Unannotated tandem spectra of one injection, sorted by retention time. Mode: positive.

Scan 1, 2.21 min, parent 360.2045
86.068 [1.00]  185.146 [0.72]  72.050 [0.25]  148.038 [0.25]  173.109 [0.24]  102.028 [0.14]  144.043 [0.12]  87.071 [0.07]  247.115 [0.07]  261.131 [0.06]  162.054 [0.06]  213.142 [0.06]  183.094 [0.06]  84.016 [0.05]  159.072 [0.04]  142.100 [0.04]  186.148 [0.04]  201.105 [0.04]

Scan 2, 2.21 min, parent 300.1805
70.034 [1.00]  141.080 [1.00]  86.068 [0.75]  157.112 [0.66]  132.077 [0.52]  187.089 [0.43]  169.079 [0.31]  203.121 [0.26]  116.046 [0.25]  143.096 [0.19]  72.049 [0.12]  142.084 [0.10]  71.037 [0.07]  105.043 [0.06]  171.093 [0.05]  241.051 [0.05]  197.002 [0.04]  233.041 [0.04]

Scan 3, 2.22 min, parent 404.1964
197.111 [1.00]  215.122 [0.97]  144.043 [0.93]  162.055 [0.75]  86.068 [0.53]  129.041 [0.33]  102.028 [0.31]  84.015 [0.25]  196.127 [0.24]  170.098 [0.16]  169.115 [0.13]  214.139 [0.13]  216.125 [0.11]  198.113 [0.11]  116.045 [0.10]  145.047 [0.08]  163.058 [0.07]  152.086 [0.07]

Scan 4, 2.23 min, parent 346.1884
86.068 [1.00]  144.043 [0.94]  157.112 [0.77]  162.055 [0.72]  84.016 [0.29]  102.029 [0.26]  116.045 [0.19]  142.100 [0.11]  275.149 [0.10]  215.122 [0.09]  201.105 [0.09]  215.085 [0.08]  185.109 [0.07]  145.049 [0.06]  144.079 [0.05]  104.044 [0.04]  197.110 [0.04]  142.064 [0.04]

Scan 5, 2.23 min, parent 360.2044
86.068 [1.00]  185.146 [0.94]  72.050 [0.36]  148.039 [0.28]  201.107 [0.17]  183.095 [0.15]  261.131 [0.13]  102.028 [0.11]  213.143 [0.10]  186.149 [0.07]  87.072 [0.06]  84.016 [0.06]  142.099 [0.05]  173.111 [0.04]  247.113 [0.03]  116.045 [0.03]

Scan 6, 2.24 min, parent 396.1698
120.056 [1.00]  176.088 [0.66]  148.038 [0.41]  221.112 [0.29]  249.095 [0.23]  177.091 [0.09]  186.072 [0.09]  121.059 [0.09]  102.028 [0.09]  231.084 [0.07]  159.072 [0.06]  74.030 [0.05]  103.027 [0.04]  158.075 [0.04]  88.010 [0.04]  259.078 [0.04]  222.116 [0.03]

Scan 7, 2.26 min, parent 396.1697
120.056 [1.00]  176.087 [0.63]  148.038 [0.37]  221.112 [0.23]  249.097 [0.16]  121.059 [0.10]  186.073 [0.10]  102.028 [0.09]  177.090 [0.08]  231.083 [0.06]  74.030 [0.06]  159.071 [0.04]  171.058 [0.04]  103.027 [0.04]  259.079 [0.04]  158.075 [0.04]  222.115 [0.03]  136.051 [0.03]

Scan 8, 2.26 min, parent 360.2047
86.068 [1.00]  185.146 [0.88]  72.051 [0.30]  183.094 [0.27]  201.106 [0.27]  102.028 [0.14]  261.132 [0.13]  148.038 [0.13]  116.044 [0.09]  138.068 [0.08]  120.057 [0.08]  186.149 [0.07]  84.016 [0.07]  156.081 [0.07]  213.142 [0.06]  215.123 [0.05]  132.080 [0.04]  176.088 [0.04]

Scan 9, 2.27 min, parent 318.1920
86.068 [1.00]  146.095 [0.67]  142.100 [0.57]  187.125 [0.55]  205.100 [0.41]  104.045 [0.32]  102.028 [0.25]  152.086 [0.23]  74.029 [0.20]  173.108 [0.19]  143.095 [0.14]  187.087 [0.13]  147.056 [0.13]  223.090 [0.12]  125.084 [0.09]  155.061 [0.09]  233.133 [0.08]  109.998 [0.07]

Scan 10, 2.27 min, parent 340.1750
340.173 [1.00]  120.056 [0.33]  296.146 [0.27]  176.087 [0.13]  221.109 [0.13]  163.018 [0.11]  86.068 [0.11]  138.032 [0.09]  322.159 [0.09]  297.155 [0.08]  201.105 [0.08]  269.020 [0.08]  110.048 [0.07]  239.128 [0.07]  255.114 [0.06]  312.140 [0.06]  166.101 [0.06]  249.061 [0.06]

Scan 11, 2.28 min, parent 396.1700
120.056 [1.00]  176.087 [0.53]  136.052 [0.43]  148.038 [0.31]  221.112 [0.19]  249.096 [0.12]  144.044 [0.08]  177.091 [0.07]  116.044 [0.07]  186.074 [0.07]  235.129 [0.07]  102.030 [0.07]  137.055 [0.06]  103.027 [0.06]  74.030 [0.05]  121.059 [0.05]  231.086 [0.05]  134.057 [0.05]

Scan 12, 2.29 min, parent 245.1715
86.068 [1.00]  174.057 [0.20]  163.017 [0.20]  69.038 [0.08]  109.041 [0.08]  87.072 [0.08]  229.121 [0.07]  129.043 [0.07]  199.067 [0.06]  98.953 [0.05]  95.023 [0.05]  132.078 [0.05]  215.123 [0.05]  95.060 [0.05]  186.086 [0.05]

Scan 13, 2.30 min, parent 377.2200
187.125 [1.00]  200.111 [0.77]  144.043 [0.59]  182.098 [0.38]  162.055 [0.37]  120.056 [0.30]  166.102 [0.28]  323.185 [0.26]  86.068 [0.19]  214.127 [0.18]  341.198 [0.14]  161.072 [0.13]  84.015 [0.12]  101.044 [0.12]  114.066 [0.11]  143.097 [0.10]  188.128 [0.10]  142.101 [0.09]

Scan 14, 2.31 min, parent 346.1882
86.068 [1.00]  215.122 [0.88]  215.086 [0.70]  104.044 [0.43]  102.028 [0.37]  155.060 [0.34]  84.016 [0.20]  197.110 [0.18]  183.057 [0.15]  201.106 [0.13]  170.098 [0.10]  243.120 [0.10]  216.124 [0.08]  216.088 [0.07]  152.085 [0.06]  130.024 [0.05]  111.030 [0.05]  141.077 [0.05]

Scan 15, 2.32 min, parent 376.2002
187.126 [1.00]  200.111 [0.32]  144.043 [0.30]  162.055 [0.29]  86.067 [0.26]  182.099 [0.14]  188.129 [0.13]  142.100 [0.13]  120.056 [0.12]  166.104 [0.11]  323.184 [0.11]  214.127 [0.11]  84.015 [0.10]  143.095 [0.10]  102.028 [0.09]  101.044 [0.09]  159.069 [0.07]  147.054 [0.06]

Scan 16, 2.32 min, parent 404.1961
215.122 [1.00]  144.043 [0.92]  162.055 [0.82]  197.110 [0.77]  86.067 [0.46]  102.028 [0.30]  84.015 [0.25]  170.097 [0.22]  116.046 [0.16]  141.043 [0.10]  129.041 [0.09]  216.124 [0.08]  145.046 [0.08]  187.126 [0.08]  198.115 [0.08]  275.145 [0.07]  163.059 [0.07]  230.123 [0.07]

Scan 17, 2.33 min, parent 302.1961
143.096 [1.00]  72.050 [0.71]  130.063 [0.31]  86.068 [0.16]  132.077 [0.16]  70.035 [0.10]  231.153 [0.08]  144.097 [0.08]  171.093 [0.08]  185.145 [0.04]  114.066 [0.03]

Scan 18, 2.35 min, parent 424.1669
120.056 [1.00]  136.053 [0.59]  249.109 [0.22]  144.043 [0.19]  235.129 [0.18]  102.029 [0.13]  213.107 [0.13]  162.056 [0.12]  148.038 [0.11]  152.050 [0.09]  259.077 [0.09]  121.060 [0.09]  245.172 [0.08]  137.055 [0.08]  186.072 [0.08]  169.113 [0.07]  84.016 [0.06]  233.114 [0.06]

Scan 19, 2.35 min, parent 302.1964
130.062 [1.00]  143.095 [0.64]  72.050 [0.27]  70.035 [0.15]  86.067 [0.10]  171.094 [0.07]  131.068 [0.07]  132.078 [0.07]  231.157 [0.03]  247.094 [0.03]  116.045 [0.03]

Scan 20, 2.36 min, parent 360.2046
86.068 [1.00]  185.146 [0.79]  148.038 [0.33]  245.098 [0.31]  72.051 [0.31]  247.114 [0.14]  102.028 [0.10]  70.034 [0.10]  105.040 [0.09]  213.142 [0.07]  186.150 [0.07]  197.111 [0.05]  164.013 [0.05]  87.070 [0.05]  181.040 [0.04]  143.096 [0.04]  126.031 [0.04]  246.104 [0.04]

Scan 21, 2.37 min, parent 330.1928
116.045 [1.00]  86.068 [0.64]  185.146 [0.59]  70.034 [0.32]  72.050 [0.16]  171.092 [0.15]  132.078 [0.14]  233.133 [0.11]  215.122 [0.08]  146.094 [0.07]  130.062 [0.07]  213.145 [0.07]  173.109 [0.06]  186.149 [0.06]  217.102 [0.05]  183.095 [0.05]  229.138 [0.05]  111.030 [0.05]

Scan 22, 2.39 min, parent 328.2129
116.046 [1.00]  86.068 [0.73]  185.146 [0.67]  72.050 [0.27]  70.035 [0.20]  229.138 [0.16]  213.143 [0.08]  124.015 [0.06]  117.049 [0.05]  186.147 [0.05]  146.096 [0.04]  141.044 [0.04]  326.162 [0.04]  132.078 [0.04]  111.029 [0.03]  130.063 [0.03]  215.122 [0.03]

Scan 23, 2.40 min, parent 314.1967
201.105 [1.00]  70.034 [0.28]  86.068 [0.12]  183.128 [0.09]  202.108 [0.07]

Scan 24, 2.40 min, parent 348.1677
86.068 [1.00]  185.146 [0.49]  134.058 [0.46]  72.050 [0.21]  116.046 [0.20]  144.042 [0.13]  146.095 [0.09]  215.122 [0.09]  120.056 [0.07]  186.150 [0.06]  233.134 [0.05]  187.089 [0.04]  87.071 [0.04]  155.097 [0.04]  183.092 [0.04]  247.148 [0.04]  127.061 [0.04]  213.144 [0.03]

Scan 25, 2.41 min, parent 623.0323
623.031 [1.00]  540.004 [0.90]  477.986 [0.33]  558.015 [0.24]  475.991 [0.16]  393.964 [0.15]  455.981 [0.14]  415.965 [0.13]  413.971 [0.10]  331.943 [0.09]  353.170 [0.08]  541.008 [0.07]  351.951 [0.06]  457.978 [0.05]  289.931 [0.05]

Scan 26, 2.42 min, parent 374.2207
162.055 [1.00]  86.068 [0.79]  185.145 [0.55]  144.043 [0.54]  261.131 [0.19]  72.050 [0.15]  84.015 [0.09]  102.028 [0.09]  185.036 [0.07]  163.059 [0.06]  213.143 [0.06]  186.148 [0.05]  146.095 [0.05]  116.045 [0.04]  87.072 [0.04]  145.047 [0.04]  201.105 [0.03]

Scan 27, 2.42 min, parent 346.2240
86.068 [1.00]  185.146 [0.63]  134.058 [0.59]  72.050 [0.25]  116.045 [0.23]  144.042 [0.13]  187.089 [0.13]  212.076 [0.09]  215.121 [0.07]  74.029 [0.07]  213.143 [0.06]  233.132 [0.06]  169.079 [0.06]  186.150 [0.05]  125.047 [0.05]  141.079 [0.05]  327.181 [0.05]  166.065 [0.05]

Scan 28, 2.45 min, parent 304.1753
146.095 [1.00]  131.058 [0.84]  86.068 [0.72]  188.052 [0.20]  132.078 [0.13]  157.112 [0.13]  72.050 [0.12]  113.046 [0.11]  146.037 [0.11]  159.057 [0.09]  87.026 [0.09]  86.031 [0.09]  143.095 [0.08]  217.137 [0.08]  132.060 [0.06]  74.030 [0.06]  147.100 [0.06]  141.045 [0.04]

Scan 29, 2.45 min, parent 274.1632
146.095 [1.00]  86.068 [0.65]  143.095 [0.50]  203.120 [0.21]  101.045 [0.10]  171.092 [0.07]  84.016 [0.06]  147.099 [0.05]  197.111 [0.04]

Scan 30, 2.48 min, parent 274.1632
146.095 [1.00]  86.068 [0.82]  143.096 [0.68]  203.121 [0.22]  171.092 [0.10]  101.045 [0.07]  129.042 [0.05]  87.071 [0.04]  147.098 [0.04]  144.099 [0.03]

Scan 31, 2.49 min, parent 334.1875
116.045 [1.00]  146.095 [0.72]  86.068 [0.44]  161.071 [0.34]  143.059 [0.25]  120.056 [0.21]  98.033 [0.15]  152.035 [0.15]  187.125 [0.14]  247.151 [0.11]  169.114 [0.10]  197.110 [0.08]  159.055 [0.08]  189.068 [0.08]  74.030 [0.07]  141.116 [0.06]  171.056 [0.06]  172.113 [0.05]

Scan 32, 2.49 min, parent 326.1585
326.158 [1.00]  229.138 [0.68]  120.056 [0.55]  116.046 [0.29]  309.169 [0.24]  70.035 [0.22]  190.103 [0.19]  308.144 [0.17]  125.046 [0.15]  86.066 [0.14]  296.144 [0.13]  183.128 [0.12]  185.147 [0.12]  180.081 [0.11]  111.031 [0.10]  132.058 [0.10]  232.061 [0.10]  169.113 [0.10]

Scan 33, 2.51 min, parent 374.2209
162.055 [1.00]  185.146 [0.82]  86.068 [0.78]  144.043 [0.69]  259.114 [0.19]  72.050 [0.19]  261.129 [0.14]  200.110 [0.14]  84.015 [0.12]  102.029 [0.12]  186.149 [0.10]  213.143 [0.09]  163.058 [0.07]  275.148 [0.06]  128.082 [0.06]  116.046 [0.06]  87.071 [0.05]  129.079 [0.05]

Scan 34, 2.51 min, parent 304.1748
146.095 [1.00]  143.095 [0.53]  86.068 [0.53]  131.057 [0.28]  203.121 [0.20]  173.109 [0.17]  188.052 [0.11]  74.030 [0.11]  159.068 [0.09]  147.096 [0.08]  113.046 [0.07]  233.134 [0.07]  155.096 [0.07]  144.056 [0.04]  183.095 [0.04]  171.094 [0.04]  132.056 [0.04]  72.049 [0.03]

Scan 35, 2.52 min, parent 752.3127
543.216 [1.00]  337.140 [0.79]  162.034 [0.58]  409.236 [0.55]  526.193 [0.43]  382.165 [0.39]  752.312 [0.32]  544.220 [0.30]  735.292 [0.30]  430.129 [0.25]  734.307 [0.24]  498.196 [0.23]  500.212 [0.22]  458.197 [0.22]  527.190 [0.22]  486.193 [0.21]  190.105 [0.20]  481.170 [0.20]

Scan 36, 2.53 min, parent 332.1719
146.095 [1.00]  86.068 [0.86]  159.055 [0.59]  141.043 [0.50]  201.106 [0.27]  102.028 [0.20]  124.015 [0.13]  173.109 [0.12]  136.052 [0.12]  84.015 [0.11]  166.066 [0.09]  116.045 [0.09]  197.109 [0.08]  187.126 [0.08]  233.133 [0.08]  137.056 [0.08]  88.010 [0.08]  187.053 [0.07]

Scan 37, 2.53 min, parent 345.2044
166.029 [1.00]  86.068 [0.95]  231.118 [0.89]  146.095 [0.71]  155.060 [0.70]  197.110 [0.63]  154.076 [0.62]  183.057 [0.60]  256.151 [0.56]  89.042 [0.47]  84.016 [0.37]  257.136 [0.34]  70.034 [0.33]  200.085 [0.32]  138.032 [0.23]  134.058 [0.22]  172.088 [0.20]  83.031 [0.19]

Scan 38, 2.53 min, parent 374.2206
162.055 [1.00]  185.146 [0.51]  144.043 [0.49]  86.068 [0.43]  259.115 [0.26]  275.147 [0.15]  72.050 [0.15]  84.016 [0.09]  308.146 [0.08]  102.027 [0.08]  186.150 [0.06]  163.058 [0.06]  213.143 [0.06]  70.034 [0.05]  281.122 [0.05]  145.046 [0.04]  116.045 [0.04]  146.094 [0.04]

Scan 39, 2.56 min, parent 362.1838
144.043 [1.00]  146.095 [0.80]  189.068 [0.76]  126.031 [0.76]  86.068 [0.50]  120.055 [0.35]  197.110 [0.32]  171.057 [0.32]  154.028 [0.30]  102.028 [0.27]  84.015 [0.18]  129.042 [0.15]  183.093 [0.14]  257.135 [0.12]  217.066 [0.12]  116.046 [0.10]  247.151 [0.10]  215.122 [0.08]

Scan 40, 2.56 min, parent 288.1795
146.095 [1.00]  86.068 [0.48]  115.061 [0.25]  217.138 [0.11]  157.113 [0.09]  147.099 [0.06]  143.059 [0.05]  87.070 [0.03]

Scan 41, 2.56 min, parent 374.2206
259.115 [1.00]  162.055 [0.53]  86.068 [0.44]  140.048 [0.37]  70.034 [0.29]  144.043 [0.28]  146.095 [0.27]  184.088 [0.21]  119.057 [0.15]  185.145 [0.12]  84.016 [0.11]  260.119 [0.09]  185.074 [0.09]  167.062 [0.08]  256.151 [0.08]  197.111 [0.07]  212.085 [0.07]  183.129 [0.07]

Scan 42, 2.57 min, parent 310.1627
310.163 [1.00]  120.056 [0.26]  191.018 [0.06]  177.082 [0.03]  264.086 [0.03]  105.044 [0.02]  239.123 [0.02]  177.039 [0.02]  235.084 [0.01]  169.078 [0.01]  121.061 [0.01]  246.034 [0.01]  103.028 [0.01]  209.028 [0.01]  125.045 [0.01]  131.036 [0.01]  187.072 [0.01]  149.044 [0.01]

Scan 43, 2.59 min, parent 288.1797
146.095 [1.00]  86.068 [0.75]  115.062 [0.31]  217.138 [0.13]  157.113 [0.12]  143.059 [0.07]  147.099 [0.06]  87.068 [0.04]  72.049 [0.04]  174.068 [0.03]  107.062 [0.03]

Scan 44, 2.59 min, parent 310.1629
120.056 [1.00]  310.163 [0.20]  177.081 [0.15]  86.068 [0.07]  136.041 [0.05]  121.058 [0.05]  191.016 [0.05]  199.049 [0.03]  243.080 [0.03]  111.066 [0.03]

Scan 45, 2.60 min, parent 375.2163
243.073 [1.00]  86.068 [0.62]  199.162 [0.21]  172.066 [0.13]  244.076 [0.11]  200.110 [0.10]  216.061 [0.08]  323.187 [0.06]  148.038 [0.06]  200.064 [0.06]  359.128 [0.05]  164.086 [0.05]  143.096 [0.04]  87.071 [0.04]  197.110 [0.04]  261.131 [0.04]  200.165 [0.04]  166.102 [0.04]

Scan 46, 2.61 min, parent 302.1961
132.078 [1.00]  143.096 [0.71]  72.050 [0.64]  142.101 [0.21]  203.121 [0.21]  127.063 [0.12]  159.072 [0.12]  171.092 [0.11]  133.081 [0.08]  70.034 [0.06]  144.097 [0.05]  146.094 [0.05]  86.067 [0.04]  170.042 [0.04]  155.059 [0.03]  243.156 [0.03]

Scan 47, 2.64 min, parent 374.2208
86.068 [1.00]  140.048 [0.75]  146.095 [0.61]  158.060 [0.32]  185.073 [0.27]  199.163 [0.23]  215.122 [0.18]  203.085 [0.18]  167.061 [0.15]  247.151 [0.14]  102.028 [0.13]  84.016 [0.13]  148.039 [0.12]  197.110 [0.12]  187.126 [0.12]  261.130 [0.10]  195.058 [0.09]  213.072 [0.09]

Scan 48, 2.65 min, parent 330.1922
171.129 [1.00]  72.050 [0.72]  231.155 [0.20]  132.079 [0.14]  173.110 [0.13]  86.068 [0.13]  243.154 [0.10]  157.075 [0.10]  199.125 [0.09]  70.034 [0.07]  172.131 [0.06]  146.095 [0.05]  185.147 [0.05]

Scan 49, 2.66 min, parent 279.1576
86.068 [1.00]  120.056 [0.52]  166.066 [0.14]  69.039 [0.08]  121.060 [0.03]

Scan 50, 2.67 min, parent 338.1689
136.038 [1.00]  152.035 [0.42]  120.056 [0.21]  180.082 [0.12]  320.161 [0.11]  338.173 [0.07]  137.023 [0.07]  153.020 [0.06]  137.039 [0.06]  135.007 [0.06]  131.058 [0.05]  336.175 [0.05]  302.148 [0.04]

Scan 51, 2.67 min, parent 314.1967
243.156 [1.00]  70.034 [0.59]  141.080 [0.36]  86.067 [0.19]  146.095 [0.18]  165.034 [0.16]  169.078 [0.09]  244.158 [0.07]  183.129 [0.06]  98.033 [0.04]

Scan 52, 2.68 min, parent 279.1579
86.067 [1.00]  120.056 [0.81]  277.142 [0.35]  259.131 [0.34]  69.039 [0.13]  231.133 [0.13]  166.067 [0.12]  121.059 [0.11]  107.034 [0.10]  213.120 [0.08]  260.135 [0.08]  157.055 [0.07]  147.032 [0.07]  103.027 [0.06]  84.015 [0.06]  191.015 [0.06]  87.072 [0.06]  161.051 [0.06]

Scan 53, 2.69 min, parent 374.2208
86.067 [1.00]  203.085 [0.58]  140.048 [0.44]  199.162 [0.35]  146.095 [0.34]  197.110 [0.27]  181.078 [0.25]  102.028 [0.19]  84.015 [0.16]  168.046 [0.15]  148.039 [0.13]  158.060 [0.12]  257.135 [0.12]  101.043 [0.11]  185.072 [0.11]  141.045 [0.10]  143.096 [0.10]  209.075 [0.10]

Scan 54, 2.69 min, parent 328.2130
229.139 [1.00]  70.034 [0.38]  169.113 [0.17]  72.050 [0.15]  86.068 [0.14]  157.076 [0.13]  146.095 [0.13]  132.078 [0.12]  185.145 [0.08]  230.142 [0.08]  233.135 [0.08]  173.108 [0.07]  177.035 [0.06]  185.073 [0.05]  197.110 [0.05]

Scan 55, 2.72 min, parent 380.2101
120.056 [1.00]  136.052 [0.40]  219.133 [0.13]  134.058 [0.12]  121.059 [0.09]  249.144 [0.07]  144.043 [0.05]  116.047 [0.05]  72.050 [0.04]  86.068 [0.04]  176.088 [0.03]

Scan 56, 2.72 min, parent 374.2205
86.068 [1.00]  142.099 [0.54]  181.078 [0.25]  199.162 [0.23]  197.111 [0.19]  146.095 [0.18]  242.136 [0.18]  131.094 [0.12]  102.028 [0.11]  70.035 [0.11]  243.121 [0.11]  209.076 [0.11]  243.154 [0.10]  84.015 [0.10]  148.038 [0.10]  196.126 [0.08]  162.055 [0.06]  120.056 [0.06]

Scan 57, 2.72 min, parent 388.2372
162.055 [1.00]  86.068 [0.98]  199.162 [0.54]  144.043 [0.44]  275.147 [0.31]  217.069 [0.11]  84.016 [0.09]  136.052 [0.08]  102.028 [0.08]  227.159 [0.08]  159.070 [0.06]  163.058 [0.06]  87.071 [0.05]  129.079 [0.05]  200.164 [0.05]  188.051 [0.05]  214.125 [0.04]  120.056 [0.04]

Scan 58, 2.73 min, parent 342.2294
243.155 [1.00]  70.034 [0.46]  86.068 [0.43]  116.045 [0.33]  171.092 [0.31]  146.095 [0.20]  199.163 [0.17]  187.126 [0.14]  153.080 [0.11]  183.130 [0.07]  244.158 [0.07]  199.088 [0.06]  74.029 [0.06]  155.061 [0.06]  191.052 [0.05]  127.061 [0.05]  137.021 [0.04]  229.140 [0.03]

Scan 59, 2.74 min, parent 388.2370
86.068 [1.00]  162.055 [0.86]  199.162 [0.49]  144.043 [0.46]  275.147 [0.24]  159.071 [0.14]  84.015 [0.08]  217.068 [0.08]  143.095 [0.08]  87.071 [0.07]  171.129 [0.07]  227.161 [0.07]  102.027 [0.06]  136.052 [0.06]  72.051 [0.06]  116.045 [0.05]  163.058 [0.05]  145.046 [0.05]

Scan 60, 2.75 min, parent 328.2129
169.113 [1.00]  86.068 [0.84]  70.035 [0.41]  199.162 [0.32]  132.078 [0.22]  173.109 [0.20]  197.110 [0.18]  217.139 [0.12]  231.152 [0.10]  229.140 [0.09]  72.051 [0.08]  87.072 [0.06]  84.052 [0.05]  171.128 [0.04]  231.041 [0.04]  170.116 [0.03]  69.037 [0.03]  187.018 [0.03]

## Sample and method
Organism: Rhodofomes cajanderi
Acquired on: impact HD
Sample: extract: methanol; material: mushroom fruiting body tissue; setting: wild collected, mushroom festival, rural
Dataset: Mount Pisgah Mushrooms 2019 Samples
